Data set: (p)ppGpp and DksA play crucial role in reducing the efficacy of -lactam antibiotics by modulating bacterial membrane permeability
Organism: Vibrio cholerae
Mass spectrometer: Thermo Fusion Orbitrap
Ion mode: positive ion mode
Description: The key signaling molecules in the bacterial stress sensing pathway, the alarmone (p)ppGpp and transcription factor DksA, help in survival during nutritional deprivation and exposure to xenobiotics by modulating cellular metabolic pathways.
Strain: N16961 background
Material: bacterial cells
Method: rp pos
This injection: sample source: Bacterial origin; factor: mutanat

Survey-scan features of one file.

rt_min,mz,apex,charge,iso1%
4.68,229.1799,5.4e3,-,-
4.68,282.2793,5.4e3,-,-
4.68,145.0860,4.3e3,-,-
4.68,267.1957,4.1e3,-,-
4.71,119.0704,4.4e3,-,-
4.71,218.2196,4.0e3,-,-
4.71,201.1122,3.3e3,-,-
4.74,165.0910,2.0e4,-,-
4.74,195.1380,6.6e3,-,-
4.74,129.0541,6.0e3,-,-
4.74,520.1390,5.6e3,-,-
4.74,88.9911,5.4e3,-,-
4.74,141.0659,4.9e3,-,-
4.74,168.0080,4.1e3,-,-
4.77,97.0649,1.5e4,-,-
4.77,281.0513,5.5e3,-,-
4.77,313.2141,4.5e3,-,-
4.80,537.0993,2.3e4,2,42
4.80,283.1265,1.6e4,-,-
4.80,548.0903,9.7e3,-,-
4.80,112.0839,4.7e3,-,-
4.80,299.2945,3.8e3,-,-
4.80,93.0128,3.7e3,-,-
4.80,317.0292,3.4e3,-,-
4.83,260.1605,1.7e4,-,-
4.83,271.0327,1.7e4,-,-
4.83,115.0391,1.5e4,-,-
4.83,463.1458,1.5e4,-,-
4.83,400.1464,8.8e3,-,-
4.83,203.1067,4.3e3,-,-
4.83,278.1833,3.9e3,-,-
4.83,465.1277,3.9e3,-,-
4.83,175.0965,3.6e3,-,-
4.83,216.1288,3.6e3,-,-
4.86,250.1034,3.0e4,-,-
4.86,187.0713,2.1e4,-,-
4.86,464.1306,5.5e3,-,-
4.86,143.9969,4.5e3,-,-
4.86,81.0530,4.5e3,-,-
4.86,449.1220,4.5e3,-,-
4.86,104.0707,3.9e3,-,-
4.86,252.1888,3.8e3,-,-
4.86,164.9783,3.6e3,-,-
4.89,114.0551,9.3e3,-,-
4.89,159.9692,6.0e3,-,-
4.89,173.1536,4.7e3,-,-
4.89,306.2429,4.6e3,-,-
4.89,143.0816,4.1e3,-,-
4.89,313.1987,4.0e3,-,-
4.92,195.1228,2.3e4,-,-
4.92,247.1289,1.6e4,-,-
4.95,123.0442,3.2e4,-,-
4.95,141.0547,8.3e3,-,-
4.95,155.0704,7.8e3,-,-
4.95,273.1084,5.9e3,-,-
4.95,203.1278,5.7e3,-,-
4.95,357.0671,5.2e3,-,-
4.95,95.0606,4.0e3,-,-
4.95,206.1985,3.8e3,-,-
4.95,161.1173,3.6e3,-,-
4.95,191.1795,3.2e3,-,-
4.97,390.0967,1.5e4,-,-
4.97,171.1016,7.0e3,-,-
4.97,227.2370,6.0e3,-,-
4.97,348.1595,5.8e3,-,-
4.97,137.0598,5.6e3,-,-
4.97,165.1639,5.3e3,-,-
4.97,164.9797,4.5e3,-,-
4.97,189.1639,3.9e3,-,-
4.97,310.3107,3.5e3,-,-
4.97,145.0860,3.4e3,-,-
5.00,333.1853,1.8e4,-,-
5.00,151.0754,8.6e3,-,-
5.00,430.0886,6.4e3,-,-
5.00,193.0288,6.0e3,-,-
5.00,241.9540,4.3e3,-,-
5.03,115.0388,5.9e3,-,-
5.03,318.1662,5.6e3,-,-
5.03,175.1110,4.1e3,-,-
5.03,292.2200,3.7e3,-,-
5.03,139.1393,3.7e3,-,-
5.06,165.0910,1.9e4,-,-
5.06,456.0463,1.8e4,-,-
5.06,332.1817,1.5e4,-,-
5.06,546.2409,1.2e4,-,-
5.06,185.0421,6.1e3,-,-
5.06,387.0963,4.6e3,-,-
5.06,128.1071,4.1e3,-,-
5.09,161.9814,7.7e3,-,-
5.09,126.0996,3.9e3,-,-
5.12,117.1024,5.6e3,-,-
5.15,129.0546,6.7e3,-,-
5.15,165.1275,6.6e3,-,-
5.15,103.0060,4.3e3,-,-
5.15,222.1125,3.9e3,-,-
5.18,121.0077,2.9e4,-,-
5.18,173.0243,2.6e4,-,-
5.18,231.1704,2.3e4,-,-
5.18,137.0459,2.3e4,-,-
5.18,315.1554,7.5e3,-,-
5.18,81.0530,6.0e3,-,-
5.18,251.2370,4.8e3,-,-
5.18,548.0902,4.5e3,-,-
5.18,104.0707,4.1e3,-,-
5.21,161.0961,4.5e3,-,-
5.21,185.0057,3.9e3,-,-
5.24,229.1799,6.8e3,-,-
5.24,158.1257,5.1e3,-,-
5.24,215.2007,4.4e3,-,-
5.24,239.0762,3.9e3,-,-
5.27,376.6161,1.8e4,-,-
5.27,165.0910,1.8e4,-,-
5.27,217.1071,6.5e3,-,-
5.27,237.1852,5.7e3,-,-
5.27,284.9286,5.4e3,-,-
5.27,110.1047,5.3e3,-,-
5.27,172.1414,4.9e3,-,-
5.27,203.1278,4.6e3,-,-
5.30,302.2075,2.4e4,-,-
5.30,752.2252,2.1e4,-,-
5.30,221.1698,1.9e4,-,-
5.30,404.1268,1.1e4,-,-
5.30,118.0500,7.2e3,-,-
5.30,160.0969,4.8e3,-,-
5.30,175.1113,4.7e3,-,-
5.30,298.0861,4.0e3,-,-
5.30,265.2163,4.0e3,-,-
5.33,148.9758,2.6e4,-,-
5.33,339.2392,2.6e4,-,-
5.33,169.0472,2.3e4,-,-
5.33,923.3920,1.7e4,-,-
5.33,221.1900,1.4e4,-,-
5.33,144.1101,5.1e3,-,-
5.33,225.1471,4.4e3,-,-
5.36,139.0754,2.3e4,-,-
5.36,113.0598,1.6e4,-,-
5.36,269.2116,1.5e4,-,-
5.36,205.0860,1.4e4,-,-
5.36,153.0523,1.1e4,-,-
5.36,135.0233,8.5e3,-,-
5.36,177.9924,4.6e3,-,-
5.36,143.9969,4.2e3,-,-
5.39,198.9849,2.5e4,-,-
5.39,203.0162,8.1e3,-,-
5.39,172.9772,4.1e3,-,-
5.39,201.1121,4.0e3,-,-
5.39,145.0860,3.5e3,-,-
5.42,257.1360,6.2e3,-,-
5.42,153.0069,5.4e3,-,-
5.42,203.1067,4.9e3,-,-
5.42,464.1303,4.9e3,-,-
5.42,176.9845,4.5e3,-,-
5.42,280.0968,4.0e3,-,-
5.42,594.1585,4.0e3,-,-
5.42,241.9540,3.3e3,-,-
5.45,181.0838,9.1e3,-,-
5.45,345.0430,8.3e3,-,-
5.45,253.2527,6.6e3,-,-
5.45,390.1114,6.4e3,-,-
5.45,207.2108,4.3e3,-,-
5.45,216.1288,4.0e3,-,-
5.45,134.0380,3.3e3,-,-
5.48,585.3745,1.7e4,-,-
5.48,207.1592,4.6e3,-,-
5.48,195.0993,4.4e3,-,-
5.51,231.1704,1.7e4,-,-
5.51,119.0704,4.6e3,-,-
5.51,139.1393,4.2e3,-,-
5.54,249.1574,2.2e4,-,-
5.54,364.6172,1.8e4,-,-
5.54,181.9872,1.5e4,-,-
5.54,560.0696,1.2e4,-,-
5.54,256.1755,1.1e4,-,-
5.54,129.0543,6.0e3,-,-
5.54,83.0493,4.5e3,-,-
5.54,175.1112,4.4e3,-,-
5.54,100.0839,4.1e3,-,-
5.57,113.0190,4.7e3,-,-
5.60,165.0910,1.8e4,-,-
5.60,255.1955,5.4e3,-,-
5.60,238.0827,3.2e3,-,-
5.60,171.0651,3.1e3,-,-
5.63,148.9758,2.5e4,-,-
5.63,173.0288,7.0e3,-,-
5.63,173.0809,5.5e3,-,-
5.63,464.1305,3.5e3,-,-
5.66,139.0754,2.1e4,-,-
5.66,253.0254,1.9e4,-,-
5.66,196.0038,1.1e4,-,-
5.66,132.0656,9.1e3,-,-
5.66,185.0807,6.5e3,-,-
5.66,222.1489,6.1e3,-,-
5.66,241.2049,5.7e3,-,-
5.66,128.1071,4.8e3,-,-
5.66,225.1475,4.3e3,-,-
5.66,267.2320,4.1e3,-,-
5.66,311.2558,3.7e3,-,-
5.66,197.1150,3.6e3,-,-
5.69,174.0220,3.0e4,-,-
5.69,149.0809,5.7e3,-,-
